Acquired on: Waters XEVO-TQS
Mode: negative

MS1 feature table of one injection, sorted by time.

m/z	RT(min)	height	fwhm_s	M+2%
274.900	5.46	1.3e6	24	-
94.424	5.46	1.2e6	21	-
96.729	5.46	9.3e5	21	-
283.158	5.51	3.9e6	26	-
292.953	5.51	3.0e6	76	-
292.633	5.51	2.5e6	32	-
292.441	5.51	2.4e6	26	-
173.621	5.51	2.3e6	71	-
118.625	5.51	2.2e6	129	-
236.617	5.51	2.2e6	34	-
166.706	5.51	1.8e6	42	-
135.975	5.51	1.7e6	53	-
256.078	5.51	1.6e6	50	-
266.961	5.51	1.3e6	13	-
295.065	5.51	1.2e6	18	-
370.668	5.51	1.1e6	21	-
234.632	5.51	9.8e5	24	-
195.324	5.55	3.0e6	13	-
272.403	5.55	2.6e6	34	-
167.154	5.55	2.2e6	24	-
310.877	5.55	2.0e6	50	-
311.070	5.55	2.0e6	84	-
61.643	5.55	2.0e6	124	-
196.412	5.55	1.6e6	50	-
273.235	5.55	1.6e6	26	-
286.935	5.55	1.4e6	55	-
199.101	5.55	1.3e6	18	-
155.630	5.55	1.3e6	24	-
310.813	5.60	1.8e6	55	-
135.719	5.60	1.7e6	34	-
221.316	5.60	1.6e6	21	-
273.555	5.60	1.4e6	32	-
273.619	5.60	1.1e6	16	-
96.793	5.60	1.1e6	34	-
175.093	5.64	4.8e6	29	-
175.221	5.64	3.2e6	21	-
292.505	5.64	2.2e6	103	-
164.593	5.64	2.0e6	105	-
62.283	5.64	1.8e6	24	-
398.003	5.64	1.8e6	26	-
